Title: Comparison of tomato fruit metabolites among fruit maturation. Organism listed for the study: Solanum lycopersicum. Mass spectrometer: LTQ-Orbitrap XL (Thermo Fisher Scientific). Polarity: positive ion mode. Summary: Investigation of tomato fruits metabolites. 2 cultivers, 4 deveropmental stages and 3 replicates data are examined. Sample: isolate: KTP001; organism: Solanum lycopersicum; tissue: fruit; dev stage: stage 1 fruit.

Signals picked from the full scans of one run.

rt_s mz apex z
5028 199.315 3.6e4 -
5030 327.134 3.3e4 -
5042 102.091 2.9e5 -
5045 235.176 7.3e4 -
5051 850.251 9.0e4 1
5055 199.313 3.5e4 -
5075 199.314 3.3e4 -
5089 235.188 3.8e4 -
5095 199.318 3.3e4 -
5099 235.175 6.4e4 -
5101 536.165 4.6e4 1
5101 199.316 3.7e4 -
5114 102.091 2.7e5 -
5114 235.191 3.3e4 -
5120 199.319 3.4e4 -
5130 199.321 3.4e4 -
5136 313.992 3.3e4 -
5138 235.175 1.0e5 -
5146 235.184 1.7e5 -
5146 199.321 3.8e4 -
5167 199.324 4.3e4 -
5175 327.161 3.7e4 -
5177 235.186 8.6e4 -
5199 235.175 8.4e4 -
5201 235.186 7.5e4 -
5207 309.004 1.2e5 -
5209 102.091 2.2e5 -
5209 235.176 8.2e4 -
5211 199.322 3.4e4 -
5215 924.270 8.7e4 1
5220 199.324 3.7e4 -
5228 144.982 1.1e5 -
5228 146.980 4.1e4 -
5234 235.192 3.9e4 -
5234 235.170 3.8e4 -
5234 199.325 3.7e4 -
5236 235.167 3.3e4 -
5242 235.187 4.5e4 -
5258 235.176 8.3e4 -
5264 199.327 3.5e4 -
5267 761.582 3.7e4 -
5271 527.435 7.7e4 -
5275 610.184 2.7e5 1
5275 327.157 3.5e4 -
5281 327.162 3.6e4 -
5285 235.176 8.3e4 -
5289 378.045 3.7e4 -
5297 199.328 3.5e4 -
5301 540.447 2.1e5 -
5303 570.457 2.7e5 -
5303 702.536 1.6e5 -
5303 497.424 5.5e4 -
5303 562.540 3.9e4 -
5303 199.329 3.3e4 -
5305 235.170 3.7e4 -
5307 897.627 1.6e5 1
5309 1038.485 1.1e5 1
5309 764.538 9.9e4 1
5309 708.512 7.2e4 1
5309 750.522 7.1e4 1
5309 694.496 5.1e4 1
5309 685.436 3.5e4 -
5313 199.331 4.2e4 -
5315 235.168 3.6e4 -
5319 468.389 9.1e4 -
5319 394.353 7.9e4 -
5319 424.363 7.3e4 -
5319 578.117 3.4e4 -
5319 327.154 3.3e4 -
5325 199.332 4.3e4 -
5325 364.342 3.5e4 -
5330 760.578 6.7e4 -
5334 810.916 2.2e5 1
5344 620.582 3.7e4 1
5348 998.289 5.9e4 1
5370 614.484 2.6e5 -
5370 482.405 2.4e5 -
5370 571.461 8.9e4 -
5370 235.172 4.1e4 -
5370 235.189 3.6e4 -
5370 327.180 3.3e4 -
5376 746.562 9.5e4 -
5378 327.201 3.8e4 -
5378 199.338 3.7e4 -
5380 235.176 1.0e5 -
5380 644.494 8.8e4 -
5382 659.513 7.9e4 -
5387 576.556 4.1e4 -
5389 658.510 2.3e5 -
5389 584.473 2.1e5 -
5389 688.521 6.8e4 -
5393 235.184 1.3e5 -
5393 327.167 3.3e4 -
5403 235.173 8.4e4 -
5403 818.412 6.8e4 -
5403 732.547 4.2e4 1
5403 811.919 4.0e4 -
5405 526.431 2.6e5 -
5405 672.526 1.6e5 1
5405 556.442 9.3e4 -
5407 537.535 5.7e4 1
5413 235.175 8.6e4 -
5419 235.170 3.6e4 -
5421 578.354 3.4e4 -
5423 684.203 1.4e5 1
5423 818.914 5.6e4 -
5423 235.187 4.9e4 1
5425 810.415 2.8e5 -
5429 235.185 1.2e5 1
5429 382.029 9.6e4 -
5452 811.418 1.0e5 -
5456 327.178 3.3e4 -
5458 235.169 3.6e4 -
5460 703.540 7.6e4 -
5468 327.165 3.5e4 -
5476 327.180 3.3e4 -
5478 102.091 1.8e5 -
5478 600.468 9.7e4 -
5478 199.341 3.5e4 -
5492 236.178 5.9e4 -
5492 378.045 3.7e4 -
5494 235.187 7.3e4 -
5494 327.158 3.3e4 -
5496 199.343 4.3e4 -
5503 1073.308 3.5e4 1
5511 615.487 8.9e4 -
5511 439.382 4.5e4 -
5521 235.184 1.8e5 -
5543 327.180 3.4e4 -
5549 327.172 4.7e4 -
5549 199.339 4.3e4 -
5549 235.192 3.3e4 -
5551 585.477 7.5e4 -
5558 199.340 3.6e4 -
5560 378.044 4.3e4 -
5562 235.175 1.1e5 -
5576 235.174 6.1e4 -
5576 235.187 5.6e4 -
5578 1123.678 1.8e5 1
5578 1101.696 8.9e4 -
5578 235.170 3.9e4 -
5578 336.202 3.3e4 -
5588 102.091 2.0e5 -
5606 235.175 7.9e4 -
5606 629.503 7.6e4 -
5608 716.552 1.2e5 -
5608 747.566 3.8e4 -
5610 1102.699 6.4e4 -
5612 237.187 8.5e4 -
5614 235.175 1.2e5 -
5614 311.001 1.2e5 -
5614 235.187 9.7e4 -
5629 235.184 1.2e5 1
5629 235.175 1.0e5 -
5629 327.166 3.6e4 -
5631 235.170 3.4e4 -
5633 512.415 9.6e4 -
5635 199.340 3.7e4 -
5651 235.187 7.5e4 -
5651 199.341 3.6e4 -
5659 790.589 4.1e4 -
5659 327.199 3.5e4 -
5661 758.222 6.5e4 1
5666 235.175 7.3e4 -
5668 1125.685 4.7e4 -
5670 327.193 3.3e4 -
5682 235.176 9.5e4 -
5696 199.341 3.4e4 -
5723 199.343 3.4e4 -
5725 235.191 4.3e4 -
5731 628.499 2.1e5 -
5731 438.379 1.7e5 -
5731 235.177 1.1e5 -
5731 408.368 7.2e4 -
5731 1119.726 7.1e4 -
5731 453.398 4.3e4 -
5731 199.345 4.3e4 -
5733 483.408 6.6e4 -
5733 541.450 6.3e4 -
5737 235.184 1.4e5 1
5737 327.176 3.4e4 -
5739 311.995 2.7e5 -
5739 199.346 4.8e4 -
5739 363.310 4.2e4 -
5739 347.315 4.1e4 -
5745 717.555 5.3e4 -
5747 327.180 3.8e4 -
5762 199.346 3.6e4 -
5780 235.175 5.1e4 -
5786 333.300 4.3e4 -
5792 199.342 3.7e4 -
5796 235.184 1.1e5 1
5796 235.176 1.1e5 -
5814 199.343 3.5e4 -
5819 327.180 3.5e4 -
5825 1118.723 1.1e5 -
5825 235.175 8.4e4 -
5839 199.341 3.7e4 -
5841 327.202 3.8e4 -
5843 641.270 4.2e4 -
